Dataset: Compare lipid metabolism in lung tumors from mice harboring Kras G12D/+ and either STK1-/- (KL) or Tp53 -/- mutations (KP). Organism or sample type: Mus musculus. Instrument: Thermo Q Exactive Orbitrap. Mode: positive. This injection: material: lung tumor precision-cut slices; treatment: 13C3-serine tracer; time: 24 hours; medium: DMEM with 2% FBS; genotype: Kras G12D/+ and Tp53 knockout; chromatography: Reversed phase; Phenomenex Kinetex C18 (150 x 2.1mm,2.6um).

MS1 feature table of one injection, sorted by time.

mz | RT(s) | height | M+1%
945.772 | 711 | 1.0e6 | -
536.503 | 711 | 1.0e6 | -
1449.070 | 711 | 9.4e5 | -
1570.082 | 711 | 3.8e6 | 97
786.503 | 711 | 1.6e6 | 41
623.503 | 712 | 2.1e6 | -
1528.038 | 712 | 1.4e6 | 72
1427.086 | 712 | 8.5e5 | -
692.547 | 712 | 3.1e6 | -
1485.073 | 712 | 1.1e6 | -
1549.133 | 712 | 9.0e5 | -
1472.106 | 713 | 4.1e6 | 92
723.562 | 713 | 3.2e6 | -
1422.090 | 713 | 9.9e5 | 72
773.529 | 713 | 1.8e6 | -
763.584 | 713 | 1.5e6 | -
1480.074 | 714 | 2.1e6 | 100
1504.075 | 714 | 1.3e6 | 108
866.625 | 714 | 9.1e5 | -
1573.126 | 714 | 9.8e5 | -
1473.070 | 715 | 1.5e6 | -
1461.071 | 715 | 1.3e6 | -
678.507 | 715 | 6.6e5 | -
575.486 | 715 | 6.2e5 | -
599.503 | 715 | 3.7e6 | -
1504.035 | 715 | 2.1e6 | 84
762.504 | 715 | 2.0e6 | -
796.523 | 715 | 9.8e5 | -
1430.058 | 715 | 8.5e5 | -
1480.035 | 716 | 5.6e6 | 103
772.528 | 716 | 4.2e6 | -
842.626 | 716 | 3.0e6 | -
1452.129 | 716 | 2.9e6 | 40
816.591 | 716 | 1.2e6 | -
1531.085 | 716 | 1.1e6 | -
1462.027 | 716 | 1.1e6 | 113
1438.026 | 716 | 1.0e6 | -
607.566 | 716 | 9.7e5 | -
575.503 | 716 | 4.8e6 | 40
1433.039 | 716 | 2.9e6 | 46
710.512 | 716 | 2.3e6 | 49
1448.065 | 717 | 1.2e6 | -
741.670 | 717 | 8.6e5 | -
750.533 | 717 | 1.3e6 | -
800.578 | 717 | 1.1e6 | -
699.515 | 717 | 1.1e6 | -
835.594 | 717 | 1.1e6 | -
1572.100 | 717 | 9.7e5 | -
1489.045 | 717 | 8.8e5 | -
1464.043 | 717 | 8.6e5 | 98
719.531 | 718 | 5.2e6 | -
1432.037 | 718 | 3.0e6 | -
648.495 | 718 | 2.5e6 | 43
738.505 | 718 | 2.5e6 | 61
600.506 | 718 | 1.8e6 | -
763.507 | 718 | 1.4e6 | -
1531.056 | 718 | 9.7e5 | -
837.546 | 718 | 9.1e5 | -
781.621 | 718 | 8.4e5 | -
728.522 | 718 | 6.6e5 | -
793.591 | 719 | 2.9e6 | 32
742.573 | 719 | 2.0e6 | -
726.533 | 719 | 1.7e6 | -
770.569 | 719 | 1.4e6 | 53
754.574 | 719 | 1.4e6 | 65
1424.103 | 719 | 1.2e6 | 68
1462.080 | 719 | 1.1e6 | 77
882.600 | 719 | 9.8e5 | 76
844.588 | 719 | 9.3e5 | -
838.557 | 719 | 9.1e5 | -
857.778 | 719 | 6.3e5 | -
904.590 | 719 | 6.3e5 | -
738.661 | 719 | 6.1e5 | -
1525.100 | 719 | 4.6e6 | 57
1549.101 | 719 | 3.0e6 | 98
1506.050 | 719 | 2.0e6 | 67
950.816 | 719 | 8.3e5 | -
575.475 | 719 | 8.1e5 | -
1450.075 | 719 | 7.3e5 | -
1440.040 | 719 | 7.0e5 | -
700.572 | 719 | 6.4e5 | -
1544.153 | 720 | 5.3e6 | -
1616.161 | 720 | 3.0e6 | 77
830.567 | 720 | 2.7e6 | -
768.590 | 720 | 2.3e6 | 60
1554.147 | 720 | 2.1e6 | 91
1528.130 | 720 | 2.0e6 | 100
1509.161 | 720 | 1.5e6 | 103
627.534 | 720 | 1.1e6 | -
743.606 | 720 | 1.1e6 | -
531.462 | 720 | 1.0e6 | -
842.581 | 720 | 7.2e5 | -
1487.087 | 720 | 6.7e5 | -
865.795 | 720 | 5.1e5 | -
1557.160 | 720 | 5.1e5 | -
522.597 | 720 | 2.0e6 | -
1574.112 | 720 | 1.9e6 | 69
905.818 | 720 | 1.8e6 | 30
730.573 | 720 | 1.1e6 | 53
1533.159 | 720 | 9.5e5 | -
